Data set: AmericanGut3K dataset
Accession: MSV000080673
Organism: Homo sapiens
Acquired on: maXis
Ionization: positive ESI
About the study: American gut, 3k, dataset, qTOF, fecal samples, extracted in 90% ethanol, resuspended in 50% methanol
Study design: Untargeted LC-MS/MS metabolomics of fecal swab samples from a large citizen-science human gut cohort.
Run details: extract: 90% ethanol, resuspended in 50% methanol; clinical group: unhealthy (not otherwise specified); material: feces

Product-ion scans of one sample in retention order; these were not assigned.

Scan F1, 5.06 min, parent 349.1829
[(123.0121, 613) (139.1125, 590) (153.1243, 613) (155.1043, 522) (191.1038, 999) (193.0938, 863) (237.1015, 613) (262.7120, 749) (322.2350, 772) (347.1866, 658)]

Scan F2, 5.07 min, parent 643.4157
[(185.1272, 69) (297.1422, 95) (331.1954, 67) (333.2043, 999) (334.2066, 252) (335.2169, 646) (343.1293, 208) (345.1227, 67) (365.1164, 71) (641.3414, 141)]

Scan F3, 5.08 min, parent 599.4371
[(117.0906, 999) (175.1333, 576) (233.1723, 180) (291.2024, 106) (349.1931, 145) (349.2538, 108) (350.2741, 103) (596.7499, 143) (597.3484, 214) (599.4429, 505)]

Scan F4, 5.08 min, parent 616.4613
[(227.9282, 845) (229.9226, 999) (243.9443, 881) (245.9364, 799) (246.9218, 958) (267.9401, 845) (331.9541, 850) (393.9670, 717) (599.4360, 809) (616.4695, 963)]

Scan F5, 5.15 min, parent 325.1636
[(81.0700, 174) (83.0118, 141) (95.0873, 137) (123.1133, 192) (139.1109, 158) (193.1261, 174) (265.1461, 127) (293.2069, 125) (323.1763, 146) (325.1652, 999)]

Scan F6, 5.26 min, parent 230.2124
[(85.1005, 141) (184.2043, 115) (185.2047, 81) (187.0120, 77) (189.1187, 77) (202.1893, 101) (202.2167, 194) (203.2184, 139) (212.2391, 74) (230.2092, 999)]

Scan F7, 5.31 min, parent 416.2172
[(119.0859, 999) (120.0888, 163) (121.0664, 53) (129.0572, 56) (135.0827, 157) (277.2111, 48) (339.2676, 54) (354.2271, 48) (355.1359, 51) (391.1425, 99)]

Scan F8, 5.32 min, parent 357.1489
[(83.0876, 55) (150.0918, 64) (202.8223, 57) (280.2306, 57) (298.1672, 64) (314.1882, 93) (321.2331, 59) (339.2351, 85) (355.2647, 78) (357.1456, 999)]

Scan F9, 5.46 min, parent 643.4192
[(213.1521, 17) (295.2290, 27) (330.2709, 17) (331.1891, 509) (332.1933, 74) (333.2059, 111) (334.2097, 23) (335.2196, 999) (336.2273, 43) (641.2907, 31)]

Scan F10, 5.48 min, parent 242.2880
[(85.0681, 536) (85.1028, 829) (112.0543, 951) (121.1034, 512) (123.1169, 975) (200.1178, 658) (223.1393, 536) (223.2116, 731) (231.0592, 902) (237.0381, 999)]

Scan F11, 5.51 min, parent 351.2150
[(99.0431, 79) (191.1072, 165) (193.0918, 81) (233.0397, 84) (263.1269, 260) (264.1279, 97) (306.2514, 92) (319.2415, 92) (349.2008, 522) (351.2144, 999)]

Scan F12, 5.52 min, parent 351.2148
[(125.0280, 62) (159.0153, 55) (191.1042, 233) (221.1214, 84) (222.1223, 55) (263.1245, 410) (264.1264, 81) (275.1960, 65) (349.1977, 388) (351.2137, 999)]

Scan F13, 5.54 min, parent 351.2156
[(107.0505, 70) (172.1478, 74) (191.1054, 273) (221.1147, 428) (258.9882, 84) (263.1300, 558) (264.1261, 88) (349.1137, 79) (349.1918, 350) (351.2131, 999)]

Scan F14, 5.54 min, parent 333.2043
[(83.0465, 32) (105.0698, 33) (119.0858, 32) (191.9986, 24) (195.1468, 32) (197.1537, 25) (209.1131, 27) (245.2339, 24) (331.1882, 28) (333.2036, 999)]

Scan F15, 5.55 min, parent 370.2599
[(150.1310, 96) (168.1382, 131) (210.1518, 168) (222.1584, 95) (240.1597, 81) (277.2171, 110) (282.1671, 252) (294.2494, 302) (345.2126, 95) (370.2614, 999)]

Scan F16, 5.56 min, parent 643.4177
[(89.0606, 34) (279.2272, 46) (293.2088, 96) (296.2366, 45) (311.2202, 45) (333.2033, 999) (334.2066, 203) (335.2211, 124) (337.2341, 250) (640.3166, 50)]

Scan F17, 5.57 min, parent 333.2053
[(83.0492, 32) (127.1113, 27) (137.1291, 24) (149.1331, 33) (233.0681, 24) (279.2323, 37) (296.2324, 24) (315.2069, 25) (331.1804, 26) (333.2039, 999)]

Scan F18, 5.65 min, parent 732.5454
[(117.0902, 173) (131.0685, 169) (154.0846, 156) (365.1473, 202) (389.2484, 228) (449.0139, 148) (551.3090, 215) (637.3592, 215) (715.5275, 160) (732.5371, 999)]

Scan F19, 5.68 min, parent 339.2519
[(127.1144, 92) (131.0895, 95) (234.8883, 107) (259.0443, 118) (279.2030, 101) (295.2416, 141) (306.6955, 98) (323.2433, 179) (337.2333, 765) (339.2494, 999)]

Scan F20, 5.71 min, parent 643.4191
[(133.1003, 22) (293.2091, 29) (332.1433, 22) (333.2039, 999) (334.2086, 276) (335.2177, 176) (337.2422, 61) (349.1642, 26) (561.3926, 22) (640.2976, 29)]

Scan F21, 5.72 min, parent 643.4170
[(137.0948, 58) (276.2120, 50) (293.2120, 102) (333.1554, 67) (333.2055, 999) (334.2084, 245) (335.2156, 139) (351.1626, 50) (353.2010, 62) (627.4005, 87)]

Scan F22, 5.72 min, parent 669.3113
[(285.1968, 195) (355.2423, 189) (371.1620, 558) (429.2345, 192) (489.2945, 192) (549.2659, 209) (607.3038, 395) (609.2904, 318) (667.3246, 492) (669.3156, 999)]

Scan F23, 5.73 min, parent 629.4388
[(301.2144, 432) (317.1711, 77) (319.2252, 936) (320.2330, 155) (321.2304, 91) (333.2046, 999) (334.2082, 175) (335.1884, 160) (335.2109, 105) (627.4100, 81)]

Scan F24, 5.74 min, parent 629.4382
[(163.0408, 49) (279.2319, 78) (301.2097, 112) (319.2254, 463) (320.2276, 182) (333.1526, 71) (333.2042, 999) (334.2054, 185) (335.1910, 51) (353.1931, 55)]

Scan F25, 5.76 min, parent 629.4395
[(169.1297, 60) (210.1122, 54) (317.2101, 102) (319.2225, 196) (320.2144, 54) (333.2027, 999) (334.2065, 180) (335.1962, 79) (353.2128, 57) (397.2485, 69)]

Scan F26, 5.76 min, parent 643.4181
[(146.0951, 30) (151.1090, 41) (199.1251, 31) (232.0976, 37) (293.2142, 31) (331.1909, 55) (333.2052, 999) (334.2068, 106) (335.2212, 79) (337.2389, 118)]

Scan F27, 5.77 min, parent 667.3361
[(124.0834, 177) (195.1012, 225) (309.0147, 177) (427.2470, 201) (428.2571, 201) (547.2928, 243) (607.3206, 232) (609.2868, 250) (665.4486, 260) (667.3325, 999)]

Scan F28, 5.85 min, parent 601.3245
[(133.0817, 73) (170.0923, 60) (341.3067, 999) (342.3114, 295) (353.8569, 62) (410.2836, 78) (482.3042, 94) (583.3278, 176) (584.3226, 84) (599.3511, 104)]

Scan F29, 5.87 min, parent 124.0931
[(107.0569, 999)]

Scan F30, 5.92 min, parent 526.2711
[(203.1788, 175) (263.2088, 100) (345.2060, 434) (405.2277, 524) (406.2239, 87) (463.2671, 82) (465.2446, 662) (467.2641, 102) (523.2902, 173) (526.2723, 999)]

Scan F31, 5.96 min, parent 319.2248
[(101.0572, 14) (280.9173, 19) (283.9921, 15) (297.1820, 13) (299.2586, 17) (300.2911, 15) (301.2108, 193) (301.9117, 19) (302.2133, 61) (319.2246, 999)]

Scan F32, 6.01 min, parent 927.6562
[(317.1798, 310) (335.1894, 999) (336.1898, 163) (341.2067, 115) (353.2002, 564) (595.4067, 177) (613.4282, 116) (631.4277, 799) (632.4268, 489) (925.4402, 117)]

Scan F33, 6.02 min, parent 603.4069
[(121.0670, 133) (133.1006, 135) (229.1941, 268) (341.3112, 300) (342.3093, 122) (349.2397, 109) (409.2580, 140) (529.2915, 204) (601.3861, 105) (603.4071, 999)]

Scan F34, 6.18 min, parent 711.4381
[(89.0615, 566) (102.0682, 290) (133.0859, 579) (177.1129, 424) (419.1858, 320) (421.2357, 595) (709.3481, 485) (709.4544, 345) (709.7866, 483) (711.4418, 999)]

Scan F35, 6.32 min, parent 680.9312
[(89.0600, 251) (133.0864, 354) (177.1137, 297) (221.1388, 172) (247.2089, 159) (291.2324, 265) (672.4282, 191) (678.4549, 220) (678.9548, 277) (680.9304, 999)]

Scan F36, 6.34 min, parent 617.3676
[(245.9379, 174) (269.9374, 154) (393.9705, 164) (475.9912, 175) (477.9891, 155) (540.0033, 281) (558.0169, 164) (614.8971, 261) (615.3913, 192) (617.3702, 999)]

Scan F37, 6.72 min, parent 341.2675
[(121.0993, 33) (133.1022, 38) (163.1497, 31) (181.1711, 31) (266.1222, 38) (298.2824, 89) (323.1887, 33) (325.2901, 42) (339.1499, 48) (341.2656, 999)]

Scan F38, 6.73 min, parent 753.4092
[(405.2375, 89) (453.2958, 142) (513.3209, 156) (633.3567, 148) (693.3775, 338) (694.3906, 113) (706.7346, 91) (751.4243, 298) (751.5208, 515) (753.4089, 999)]

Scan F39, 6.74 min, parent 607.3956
[(89.0614, 296) (133.0848, 363) (232.1323, 108) (243.1476, 108) (271.2558, 108) (333.1837, 113) (604.3583, 108) (604.8881, 144) (605.4208, 277) (607.3906, 999)]

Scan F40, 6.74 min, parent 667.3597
[(133.0820, 86) (281.1368, 126) (547.3257, 137) (548.3429, 89) (607.3425, 129) (663.4677, 200) (664.4718, 403) (665.3883, 201) (665.4747, 110) (667.3663, 999)]

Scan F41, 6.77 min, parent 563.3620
[(89.0607, 108) (133.0882, 176) (177.1117, 74) (221.1426, 67) (243.1538, 58) (279.8152, 59) (552.8691, 77) (560.8788, 69) (561.3848, 235) (563.3611, 999)]

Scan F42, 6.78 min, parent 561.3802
[(89.0612, 602) (99.1151, 335) (177.1015, 343) (199.0942, 435) (333.1985, 351) (461.2632, 343) (499.3318, 404) (552.3694, 343) (552.8784, 328) (561.3832, 999)]

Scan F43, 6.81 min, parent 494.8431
[(85.1024, 218) (89.0614, 999) (133.0879, 513) (166.0924, 232) (177.1134, 281) (254.1438, 218) (435.2707, 293) (486.3247, 508) (493.3124, 225) (494.8503, 351)]

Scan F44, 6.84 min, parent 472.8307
[(89.0601, 999) (133.0877, 813) (166.0892, 267) (177.1137, 311) (188.1065, 350) (210.1154, 345) (373.2124, 476) (419.2366, 293) (464.3159, 549) (464.8277, 269)]

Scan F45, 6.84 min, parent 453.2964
[(89.0600, 112) (102.0710, 32) (113.1348, 29) (133.0856, 113) (155.1008, 28) (166.0841, 36) (177.1109, 38) (351.2007, 59) (450.8008, 35) (453.2951, 999)]

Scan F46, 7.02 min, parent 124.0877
[(107.0598, 44) (124.0876, 999)]

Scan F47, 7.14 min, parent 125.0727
[(83.0617, 999) (118.9706, 403)]

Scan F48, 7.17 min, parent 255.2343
[(80.9325, 440) (115.0755, 642) (125.0965, 701) (135.1245, 595) (139.1135, 701) (163.1526, 999) (219.2109, 773) (237.2213, 571) (238.2245, 642) (255.2305, 856)]

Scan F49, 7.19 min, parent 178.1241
[(92.0567, 46) (119.0519, 115) (178.1234, 999)]

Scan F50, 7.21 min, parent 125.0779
[(84.9573, 134) (125.0774, 999)]

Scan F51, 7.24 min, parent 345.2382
[(89.0615, 56) (94.0735, 63) (135.1220, 67) (162.9042, 42) (191.0741, 40) (232.0671, 50) (243.1201, 40) (317.1973, 56) (343.2108, 71) (345.2409, 999)]

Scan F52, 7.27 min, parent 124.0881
[(116.9698, 25) (124.0872, 999)]

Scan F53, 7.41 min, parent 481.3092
[(107.0856, 56) (133.0880, 166) (177.1073, 76) (210.1175, 93) (283.2679, 164) (284.2711, 111) (378.2209, 60) (479.3707, 66) (479.5589, 60) (481.3081, 999)]

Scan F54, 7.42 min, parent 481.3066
[(79.0543, 130) (89.0599, 208) (133.0878, 127) (177.1122, 272) (232.1304, 130) (237.1586, 139) (267.1923, 142) (365.3213, 115) (478.3671, 133) (481.3097, 999)]

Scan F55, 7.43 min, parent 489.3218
[(89.0617, 52) (133.0864, 39) (210.1145, 48) (232.1306, 33) (315.2383, 40) (478.3294, 35) (486.8535, 28) (487.3100, 40) (487.3450, 48) (489.3237, 999)]

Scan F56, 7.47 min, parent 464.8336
[(83.0864, 768) (89.0576, 968) (117.0656, 645) (117.0901, 876) (133.0888, 953) (166.0936, 753) (210.1233, 753) (239.1440, 722) (351.2050, 999) (456.8251, 553)]

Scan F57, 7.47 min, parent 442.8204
[(89.0638, 952) (155.1447, 500) (169.1134, 531) (210.1163, 656) (232.1245, 624) (261.2230, 484) (271.1709, 624) (293.2318, 593) (329.1846, 999) (356.1757, 702)]

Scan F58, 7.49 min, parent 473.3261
[(160.0956, 37) (188.0762, 53) (195.0998, 999) (196.1008, 99) (284.8124, 36) (301.2141, 176) (302.2141, 72) (410.7986, 38) (471.3292, 187) (471.3687, 408)]

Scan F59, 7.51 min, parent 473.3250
[(163.0804, 70) (166.9522, 85) (195.0995, 999) (196.1057, 72) (222.9258, 67) (284.2558, 85) (301.2223, 106) (309.2834, 101) (471.3314, 459) (471.3675, 619)]

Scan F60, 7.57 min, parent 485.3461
[(109.1010, 49) (131.0868, 48) (137.1002, 45) (141.0914, 79) (155.1075, 89) (180.1521, 68) (293.2087, 49) (385.2561, 53) (468.3526, 68) (485.3442, 999)]

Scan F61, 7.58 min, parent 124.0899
[(105.0692, 24) (124.0880, 999)]

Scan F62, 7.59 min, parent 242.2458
[(84.0836, 114) (85.1020, 383) (99.1185, 133) (110.0741, 80) (242.2498, 999)]

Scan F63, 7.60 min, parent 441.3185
[(123.1180, 31) (189.1581, 27) (281.1371, 32) (302.2381, 29) (324.9877, 27) (405.1530, 28) (406.2725, 27) (421.8382, 30) (439.1863, 38) (441.3217, 999)]

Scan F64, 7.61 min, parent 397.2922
[(255.0925, 70) (282.2862, 63) (303.2063, 70) (313.1920, 66) (321.3176, 92) (353.1563, 54) (381.3172, 60) (397.2969, 999)]

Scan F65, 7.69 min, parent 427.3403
[(81.0697, 7) (109.1028, 8) (120.0821, 55) (125.1353, 8) (166.0857, 127) (209.1195, 8) (218.1598, 12) (318.3174, 8) (411.3264, 12) (427.3398, 999)]

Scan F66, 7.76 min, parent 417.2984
[(89.0581, 44) (90.0519, 46) (105.0463, 51) (122.1078, 41) (175.1505, 38) (301.2144, 999) (302.2180, 270) (309.2724, 39) (309.3058, 53) (417.2927, 112)]

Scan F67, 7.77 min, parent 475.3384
[(117.0895, 44) (133.1101, 46) (195.1002, 999) (196.1040, 89) (303.2303, 234) (309.2737, 55) (318.2168, 63) (472.3325, 55) (473.3177, 238) (475.3369, 814)]

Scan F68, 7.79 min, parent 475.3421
[(132.0970, 66) (153.1306, 74) (156.1071, 61) (176.1268, 53) (195.0990, 999) (196.1070, 169) (321.2121, 55) (437.1050, 70) (473.3353, 129) (475.3413, 910)]

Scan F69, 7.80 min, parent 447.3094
[(101.0641, 64) (123.1169, 82) (167.0696, 117) (168.0786, 68) (178.1243, 66) (183.1753, 135) (235.1322, 64) (303.2287, 999) (304.2244, 121) (445.2536, 66)]

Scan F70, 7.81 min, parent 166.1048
[(84.0444, 267) (109.0741, 48) (124.0880, 999) (125.0909, 53) (142.9697, 51) (149.0881, 56) (150.0670, 64)]

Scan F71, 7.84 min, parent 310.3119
[(97.1029, 130) (100.0784, 89) (137.1306, 94) (142.1265, 87) (149.1309, 70) (168.0775, 68) (205.2006, 84) (254.0451, 77) (294.2895, 70) (310.3136, 999)]

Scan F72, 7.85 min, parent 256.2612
[(149.1394, 72) (172.0840, 56) (189.1159, 62) (200.0476, 54) (201.8873, 59) (202.1841, 99) (238.2515, 78) (239.0877, 51) (239.2490, 86) (256.2630, 999)]

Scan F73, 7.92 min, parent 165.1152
[(83.0599, 108) (122.0927, 92) (124.0875, 999) (125.0712, 179) (142.9702, 104) (148.0852, 92) (165.1169, 570)]

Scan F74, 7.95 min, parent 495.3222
[(98.9872, 62) (166.0950, 64) (178.1142, 57) (310.2831, 55) (311.2929, 457) (312.2994, 106) (435.2541, 64) (493.3178, 55) (493.3440, 66) (495.3219, 999)]

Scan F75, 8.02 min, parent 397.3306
[(117.0827, 76) (128.1050, 96) (202.0361, 89) (227.0900, 106) (307.1925, 106) (309.1382, 144) (377.2931, 130) (377.3610, 89) (380.1382, 96) (397.3291, 999)]

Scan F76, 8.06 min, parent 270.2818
[(185.7974, 72) (195.0941, 82) (230.1295, 68) (270.2796, 999)]

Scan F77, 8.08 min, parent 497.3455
[(87.0364, 46) (112.1206, 36) (215.1252, 32) (241.9028, 36) (258.2993, 42) (262.1151, 36) (398.3976, 32) (481.3419, 40) (495.2674, 34) (497.3463, 999)]

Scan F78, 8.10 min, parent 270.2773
[(84.0800, 69) (111.1173, 58) (140.1180, 35) (270.2779, 999)]

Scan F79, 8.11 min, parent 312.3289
[(89.0612, 31) (107.0531, 31) (123.1116, 43) (133.0957, 32) (135.1166, 29) (259.1618, 31) (270.2820, 43) (275.2020, 48) (294.2213, 37) (312.3278, 999)]

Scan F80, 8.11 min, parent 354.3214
[(75.0260, 158) (79.0206, 113) (113.0802, 122) (117.0758, 213) (208.1414, 100) (295.2724, 145) (312.3387, 103) (313.2963, 271) (331.3019, 999) (354.3233, 596)]

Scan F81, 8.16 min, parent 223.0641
[(169.9470, 182) (182.9633, 375) (183.9238, 157) (191.0020, 363) (198.9746, 176) (200.9724, 466) (207.0309, 369) (209.0121, 157) (211.0052, 164) (223.0618, 999)]

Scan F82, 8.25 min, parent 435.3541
[(98.9843, 999) (116.9937, 115) (136.0822, 42) (198.0246, 43) (212.0331, 32) (263.2461, 35) (267.0754, 42) (267.1753, 53) (361.3112, 38) (433.7868, 37)]

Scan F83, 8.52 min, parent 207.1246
[(95.0163, 105) (148.0897, 184) (150.0683, 92) (164.1378, 65) (165.1147, 636) (166.0997, 156) (166.1261, 105) (207.1226, 999)]

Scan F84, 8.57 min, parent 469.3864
[(99.1179, 31) (247.1384, 36) (336.1254, 38) (426.1582, 35) (464.7494, 40) (466.5330, 45) (467.2685, 44) (467.3232, 32) (467.5291, 73) (469.3840, 999)]

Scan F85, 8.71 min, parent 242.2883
[(85.1040, 714) (107.0858, 821) (183.1365, 678) (184.2154, 999) (185.0857, 821) (211.8581, 928) (216.1199, 892)]

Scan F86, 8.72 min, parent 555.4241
[(117.0953, 151) (201.8104, 95) (291.0774, 109) (291.2188, 77) (303.3115, 79) (347.0590, 114) (552.0413, 82) (552.3638, 198) (552.5308, 172) (555.4310, 999)]

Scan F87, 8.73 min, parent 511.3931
[(85.0658, 106) (99.0701, 109) (140.9480, 103) (256.2571, 125) (283.1698, 109) (354.2840, 122) (455.3216, 106) (509.2227, 97) (509.2681, 144) (511.3975, 999)]

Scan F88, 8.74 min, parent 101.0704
[(77.7409, 98) (101.0714, 999)]

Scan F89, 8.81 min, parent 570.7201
[(117.0900, 84) (200.1211, 61) (244.1622, 95) (252.2715, 61) (282.2732, 90) (300.2887, 90) (505.3339, 70) (568.4084, 86) (568.5732, 81) (570.7173, 999)]

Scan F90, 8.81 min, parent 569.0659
[(117.0907, 467) (273.1870, 486) (283.2800, 999) (300.2938, 327) (309.3219, 411) (310.3144, 383) (311.3126, 644) (312.3219, 318) (380.2391, 318) (566.5598, 345)]

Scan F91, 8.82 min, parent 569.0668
[(117.0950, 874) (157.1056, 395) (258.7107, 468) (282.2826, 645) (283.2861, 416) (293.3199, 458) (311.2967, 437) (383.3332, 728) (566.5593, 999) (567.3534, 520)]

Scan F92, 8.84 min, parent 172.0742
[(130.0612, 999) (155.0406, 108) (155.1117, 63) (172.0727, 126)]

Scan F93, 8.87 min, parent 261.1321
[(80.9476, 77) (146.0596, 74) (201.0806, 103) (232.1069, 80) (242.1344, 77) (261.1317, 999)]

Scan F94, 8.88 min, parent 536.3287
[(124.0884, 119) (223.0630, 89) (251.0987, 89) (282.2812, 999) (283.2860, 145) (299.3038, 125) (309.1005, 137) (372.1010, 109) (421.2266, 287) (477.2883, 440)]

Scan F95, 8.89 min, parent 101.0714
[(100.0596, 41) (100.0774, 249) (101.0709, 999) (101.1116, 84)]

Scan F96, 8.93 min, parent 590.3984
[(81.0289, 155) (117.0927, 354) (133.1005, 125) (154.1237, 118) (175.1382, 118) (310.3165, 361) (324.1710, 162) (588.4041, 165) (588.8867, 122) (590.4017, 999)]

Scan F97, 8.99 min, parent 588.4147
[(101.0970, 276) (117.0970, 282) (215.1472, 620) (233.1767, 510) (247.8366, 282) (274.1973, 317) (310.3119, 462) (398.3011, 303) (558.0166, 999) (586.0409, 503)]

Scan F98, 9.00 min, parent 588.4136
[(81.0297, 379) (117.0899, 431) (186.1259, 379) (233.1882, 348) (247.8285, 371) (310.3121, 386) (558.0222, 507) (581.7094, 310) (585.4833, 318) (586.0490, 999)]

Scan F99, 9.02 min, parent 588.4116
[(81.0331, 301) (117.0915, 288) (175.1314, 237) (186.1281, 346) (267.8380, 301) (363.9071, 250) (475.9904, 397) (558.0203, 653) (563.3738, 301) (586.0579, 999)]

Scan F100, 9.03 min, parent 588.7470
[(101.0976, 367) (117.0896, 852) (151.0108, 312) (186.0979, 330) (186.1268, 678) (496.0002, 431) (572.4113, 357) (582.7720, 367) (586.0483, 999) (587.0342, 486)]
